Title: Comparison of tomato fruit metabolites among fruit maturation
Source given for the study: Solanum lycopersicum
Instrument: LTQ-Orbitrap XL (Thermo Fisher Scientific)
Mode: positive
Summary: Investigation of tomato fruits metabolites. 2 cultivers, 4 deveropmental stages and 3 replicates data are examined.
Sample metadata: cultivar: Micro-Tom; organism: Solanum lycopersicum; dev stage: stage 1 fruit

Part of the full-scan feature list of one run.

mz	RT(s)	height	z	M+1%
464.176	768	7.8e6	1	21
295.102	768	1.4e6	1	12
153.055	768	7.2e5	1	8
285.097	768	4.3e5	1	11
492.207	768	4.3e5	1	21
102.091	771	1.4e6	-	-
434.202	785	1.4e6	1	21
102.091	785	1.4e6	-	-
145.050	786	4.4e5	-	-
412.218	807	4.8e5	1	16
102.091	815	1.3e6	-	-
321.192	815	4.3e5	1	16
145.050	817	5.5e5	-	-
127.039	821	6.5e5	-	-
376.038	822	2.4e6	-	-
145.050	822	1.0e6	-	-
380.032	822	7.2e5	-	-
180.087	822	4.1e5	-	-
420.223	822	4.0e5	1	20
198.097	822	3.5e5	1	7
163.060	822	3.5e5	1	6
368.155	835	4.1e5	1	16
145.050	859	1.1e6	-	-
194.081	859	5.0e5	1	11
130.050	859	3.4e5	-	-
422.202	863	9.2e5	1	19
102.091	872	1.4e6	-	-
374.144	874	7.1e5	1	16
127.039	881	7.3e5	1	8
230.102	881	4.1e5	1	14
163.060	881	3.5e5	-	-
102.091	895	1.3e6	-	-
145.050	895	1.0e6	-	-
145.050	904	1.1e6	-	-
258.170	909	3.7e5	1	16
420.223	911	6.7e5	1	19
145.050	911	4.9e5	-	-
490.228	913	2.6e6	1	24
473.202	913	9.8e5	1	24
225.149	913	4.4e5	1	16
455.191	913	3.9e5	1	25
189.127	915	1.0e6	1	13
378.176	919	4.4e5	1	16
361.149	919	4.1e5	1	17
377.041	920	3.9e5	-	-
378.035	922	2.3e6	1	17
102.091	922	1.4e6	-	-
163.060	922	3.6e5	-	-
291.097	925	9.0e5	1	15
145.050	927	1.2e6	-	-
230.102	927	4.9e5	-	-
127.039	929	7.9e5	-	-
473.202	936	6.3e5	1	22
102.091	943	1.2e6	-	-
145.050	955	1.1e6	1	7
354.176	962	3.4e5	1	15
102.091	972	1.3e6	-	-
550.176	976	4.2e5	1	23
145.050	977	1.2e6	-	-
127.039	977	8.0e5	-	-
230.102	988	5.4e5	-	-
743.203	995	1.0e7	1	36
611.161	995	1.1e6	1	30
303.050	995	3.6e5	1	18
127.039	996	7.5e5	-	-
268.202	999	1.1e6	1	16
444.223	1001	5.8e5	1	22
427.196	1001	4.3e5	1	21
265.143	1001	3.8e5	1	18
148.638	1005	4.6e5	-	-
296.270	1005	3.4e5	1	15
102.091	1006	1.1e6	-	-
695.365	1011	2.7e6	1	40
538.228	1017	8.4e5	1	26
145.050	1018	1.1e6	-	-
304.248	1018	4.3e5	-	-
145.050	1023	1.2e6	-	-
127.039	1023	7.7e5	-	-
446.181	1027	5.0e5	1	25
102.091	1029	1.4e6	-	-
102.091	1035	1.3e6	-	-
127.039	1037	6.8e5	-	-
400.244	1039	1.6e6	1	19
436.218	1042	1.5e6	1	19
127.039	1045	7.6e5	-	-
303.050	1057	3.0e6	1	16
465.103	1057	1.6e6	1	22
611.160	1059	3.5e7	1	30
1221.314	1059	8.9e5	1	59
145.050	1061	1.2e6	-	-
388.160	1065	3.4e5	1	22
102.091	1071	1.1e6	-	-
145.050	1072	1.1e6	-	-
727.208	1077	2.4e6	1	38
436.218	1077	3.7e5	1	23
145.050	1079	9.9e5	-	-
476.191	1081	5.7e5	1	24
312.123	1084	1.3e6	1	18
330.134	1084	3.8e5	1	23
127.039	1090	7.0e5	-	-
127.039	1100	7.4e5	-	-
230.102	1100	6.9e5	1	11
102.091	1102	1.1e6	-	-
145.050	1107	1.1e6	-	-
644.320	1114	4.0e6	2	63
814.458	1114	1.9e6	1	44
295.102	1114	6.0e5	1	11
457.155	1114	5.1e5	1	19
652.405	1114	4.2e5	1	34
145.050	1123	9.5e5	-	-
145.050	1135	8.5e5	-	-
102.091	1137	1.1e6	-	-
127.039	1139	6.2e5	-	-
918.506	1149	5.3e5	1	50
102.091	1152	1.1e6	-	-
298.285	1157	3.5e5	1	17
102.091	1164	9.0e5	-	-
595.166	1167	5.8e6	1	30
287.055	1167	5.6e5	1	14
538.228	1167	5.3e5	1	28
503.191	1167	3.6e5	1	27
145.050	1175	7.6e5	-	-
534.291	1175	7.3e5	2	55
594.400	1175	6.9e5	1	36
1050.548	1175	3.9e5	1	55
127.039	1177	5.3e5	-	-
102.091	1191	9.1e5	-	-
127.039	1191	5.1e5	-	-
145.050	1211	7.3e5	-	-
102.091	1213	9.8e5	-	-
900.495	1240	1.0e6	1	47
652.405	1251	1.7e6	1	37
563.294	1251	1.1e6	2	56
634.395	1251	5.5e5	1	38
1108.554	1251	5.5e5	1	57
554.288	1251	5.1e5	2	61
644.320	1254	5.1e6	2	65
814.458	1254	2.7e6	1	43
295.102	1254	1.3e6	1	11
457.155	1254	1.1e6	1	18
1270.606	1254	6.4e5	1	73
325.113	1254	5.7e5	1	13
916.490	1256	7.4e5	1	49
517.134	1258	6.9e5	1	26
1034.553	1258	4.5e5	1	54
102.091	1261	9.3e5	-	-
594.400	1263	3.0e6	1	33
534.793	1263	1.4e6	2	36
1050.548	1263	1.3e6	1	55
534.291	1267	2.4e6	-	-
432.347	1267	5.4e5	1	32
457.207	1269	5.7e5	1	23
102.091	1283	8.3e5	-	-
102.056	1290	8.3e5	-	-
102.091	1295	9.6e5	-	-
145.050	1295	6.6e5	-	-
102.056	1296	3.0e6	-	-
102.168	1296	1.3e6	-	-
163.060	1296	7.4e5	1	8
102.168	1298	1.4e6	-	-
918.505	1299	4.3e7	1	50
594.400	1299	8.9e6	1	35
432.347	1299	2.5e6	1	29
468.270	1299	2.2e6	2	47
325.113	1299	1.9e6	1	13
756.453	1299	1.2e6	1	45
102.168	1300	1.5e6	-	-
102.279	1300	4.4e5	-	-
102.056	1301	2.4e6	-	-
457.207	1301	1.1e6	1	24
918.534	1301	3.7e5	1	53
102.056	1304	2.2e6	-	-
610.395	1308	7.9e5	1	35
542.288	1308	6.9e5	2	67
230.102	1310	5.0e5	-	-
295.102	1310	3.8e5	1	11
1050.548	1312	4.5e5	1	51
534.291	1313	5.3e5	2	56
572.299	1314	4.7e5	2	60
102.091	1319	7.8e5	-	-
102.091	1325	8.1e5	-	-
888.495	1328	3.5e5	1	42
102.091	1341	8.6e5	-	-
230.102	1343	4.1e5	1	14
578.405	1347	3.7e5	1	35
902.511	1349	5.1e5	1	55
577.309	1353	3.4e5	2	65
652.405	1354	1.4e7	1	37
563.294	1354	1.1e7	2	60
1108.553	1354	5.8e6	1	56
295.102	1354	3.2e6	1	12
457.155	1354	2.4e6	1	19
490.353	1354	2.3e6	1	32
325.113	1354	1.4e6	1	13
473.754	1354	7.2e5	2	53
554.780	1354	5.2e5	2	56
163.060	1354	4.7e5	1	6
814.458	1354	4.0e5	1	47
123.173	1354	3.9e5	-	-
407.733	1354	3.4e5	2	42
900.495	1362	1.7e6	1	46
102.091	1362	7.3e5	-	-
145.050	1362	5.2e5	-	-
1044.538	1367	4.2e5	1	56
531.286	1367	3.6e5	2	55
588.389	1368	3.4e5	1	33
951.480	1370	1.5e6	1	45
968.506	1370	4.6e5	1	50
578.405	1375	6.3e6	1	35
526.293	1375	4.4e6	2	56
1034.553	1375	1.7e6	1	55
416.352	1375	1.1e6	1	26
1052.564	1375	5.3e5	1	56
596.416	1375	3.4e5	1	31
535.299	1375	3.3e5	2	60
102.091	1378	8.3e5	-	-
679.297	1384	2.8e6	1	37
555.296	1394	1.6e6	2	55
636.410	1394	1.5e6	1	38
102.091	1396	8.9e5	-	-
937.500	1396	5.3e5	1	42
1046.553	1400	7.2e5	1	57
532.293	1400	6.8e5	2	52
590.405	1400	5.8e5	1	34
466.265	1407	1.8e6	1	21
102.091	1413	6.9e5	-	-
314.139	1417	3.9e5	1	20
102.091	1443	8.4e5	-	-
810.916	1443	3.9e5	-	-
540.291	1463	3.8e5	2	54
1062.548	1463	3.5e5	1	47
690.344	1465	1.4e6	2	67
906.506	1465	9.8e5	1	46
1362.654	1465	8.4e5	1	70
415.321	1465	3.7e5	1	31
634.395	1470	8.4e5	1	35
554.288	1470	6.5e5	2	52
1090.543	1470	4.7e5	1	55
102.091	1474	7.3e5	-	-
893.511	1478	4.0e5	1	44
683.846	1478	3.6e5	2	73
114.727	1482	1.1e6	-	-
102.091	1482	9.3e5	-	-
810.415	1482	5.1e5	-	-
673.833	1482	4.5e5	2	68
738.442	1486	9.6e5	1	52
114.838	1486	8.1e5	-	-
516.772	1486	7.6e5	2	53
369.725	1486	5.4e5	2	49
1033.040	1486	4.1e5	1	37
450.751	1486	3.9e5	2	58
576.389	1487	3.0e7	1	36
1032.537	1487	2.2e7	1	56
525.286	1487	1.8e7	2	56
414.337	1487	4.8e6	1	29
114.727	1487	1.5e6	-	-
435.746	1487	1.1e6	2	58
870.485	1487	6.8e5	1	48
145.050	1487	5.7e5	-	-
527.763	1488	3.4e5	2	54
827.261	1496	2.1e6	1	42
607.320	1496	4.2e5	2	51
954.216	1497	3.3e5	-	-
636.410	1501	3.4e7	1	38
555.296	1501	1.9e7	2	57
1092.558	1501	1.3e7	1	58
541.299	1501	6.6e6	2	56
474.358	1501	5.9e6	1	31
798.464	1501	1.1e6	1	40
930.506	1501	7.1e5	1	52
399.735	1501	6.5e5	2	44
480.762	1501	5.1e5	2	54
1093.061	1501	3.7e5	1	30
1064.563	1502	5.5e6	1	54
465.756	1502	1.1e6	2	56
121.396	1502	8.4e5	-	-
546.783	1502	8.0e5	2	55
121.507	1502	4.8e5	-	-
118.285	1502	3.4e5	-	-
1063.533	1505	6.0e5	-	-
1098.569	1505	5.4e5	1	63
114.951	1507	1.5e6	-	-
1063.553	1509	4.8e5	2	91
526.273	1509	3.8e5	-	-
902.511	1511	3.4e6	1	46
696.382	1511	1.1e6	-	-
127.039	1511	9.9e5	-	-
528.771	1511	8.8e5	1	21
290.208	1511	5.4e5	-	-
416.339	1512	4.3e5	-	-
578.479	1512	3.6e5	-	-
578.463	1513	5.6e5	-	-
578.342	1513	5.3e5	-	-
708.345	1513	3.3e5	-	-
114.951	1514	1.2e7	-	-
578.405	1516	2.6e8	1	36
1034.553	1516	1.7e8	1	57
526.293	1516	1.0e8	2	57
416.352	1516	4.3e7	1	27
457.155	1516	3.3e7	1	18
1035.055	1516	2.2e7	1	28
740.458	1516	9.8e6	1	41
436.754	1516	7.9e6	2	49
872.500	1516	7.1e6	1	45
115.062	1516	6.7e6	-	-
517.780	1516	6.4e6	2	55
370.733	1516	3.9e6	2	41
619.208	1516	3.2e6	1	20
451.759	1516	3.1e6	2	62
690.038	1516	3.1e6	3	117
259.081	1516	2.2e6	1	14
355.727	1516	2.2e6	2	43
115.174	1516	1.9e6	-	-
806.479	1516	1.7e6	2	86
710.448	1516	1.7e6	1	43
289.706	1516	1.5e6	-	-
144.601	1516	9.0e5	-	-
258.639	1516	6.0e5	2	20
544.739	1516	5.9e5	2	46
474.182	1516	5.8e5	-	-
327.482	1516	4.7e5	-	-
696.717	1516	4.5e5	-	-
133.050	1516	4.5e5	-	-
583.801	1516	3.9e5	2	54
559.756	1516	3.9e5	-	-
131.574	1516	3.7e5	-	-
544.236	1516	3.7e5	-	-
539.762	1516	3.7e5	-	-
711.696	1516	3.6e5	3	65
163.060	1517	5.2e6	-	-
145.050	1517	2.0e6	1	9
536.758	1517	1.6e6	1	15
295.109	1517	4.4e5	-	-
695.713	1518	1.5e6	3	113
578.364	1518	6.2e5	1	48
358.172	1518	4.0e5	-	-
1034.437	1518	3.9e5	1	73
327.497	1518	3.9e5	-	-
577.445	1518	3.7e5	-	-
115.062	1519	5.6e6	-	-
578.420	1519	3.4e6	1	17
578.390	1519	2.5e6	-	-
1034.585	1519	1.8e6	1	25
1034.507	1519	1.4e6	1	51
241.071	1519	1.4e6	1	12
526.306	1519	1.2e6	2	33
115.039	1519	1.2e6	-	-
526.277	1519	9.5e5	2	34
127.039	1519	8.9e5	-	-
528.299	1519	8.8e5	-	-
416.360	1519	7.0e5	1	28
416.343	1519	6.0e5	1	15
289.092	1519	4.8e5	-	-
421.134	1519	3.6e5	-	-
295.102	1521	4.3e7	1	11
325.113	1521	1.9e7	1	14
487.166	1521	2.7e6	1	22
437.757	1521	8.6e5	2	31
578.432	1521	8.6e5	1	32
537.260	1521	7.3e5	-	-
457.144	1521	6.1e5	1	23
529.273	1521	5.2e5	-	-
199.223	1521	4.3e5	-	-
271.081	1521	4.1e5	-	-
355.160	1521	3.7e5	-	-
164.063	1521	3.6e5	-	-
327.510	1521	3.6e5	-	-
577.573	1521	3.6e5	1	41
416.335	1521	3.6e5	-	-
189.739	1521	3.4e5	-	-
578.383	1522	1.9e6	-	-
578.428	1522	1.3e6	1	37
578.454	1522	6.7e5	1	36
540.309	1522	6.6e5	2	60
1034.614	1522	6.6e5	1	66
526.315	1522	5.9e5	-	-
1035.503	1522	5.0e5	1	40
526.776	1522	3.9e5	-	-
578.313	1522	3.7e5	-	-
578.322	1522	3.6e5	1	43
1067.572	1527	4.5e6	2	135
163.060	1527	3.8e6	-	-
1059.055	1527	1.5e6	2	119
1050.051	1527	9.9e5	2	108
1034.513	1527	5.6e5	-	-
578.350	1527	3.8e5	-	-
1065.548	1528	1.9e7	1	59
1100.585	1528	4.5e6	1	67
741.442	1528	2.6e6	1	35
1101.087	1528	1.8e6	2	167
579.391	1528	1.5e6	1	34
1074.062	1528	1.2e6	2	125
118.395	1528	1.2e6	3	12
118.506	1528	6.7e5	-	-
1066.050	1528	4.8e5	1	35
416.362	1528	4.3e5	-	-
1082.575	1528	4.1e5	1	66
327.503	1528	3.6e5	-	-
145.050	1532	1.2e6	-	-
163.060	1534	2.7e6	-	-
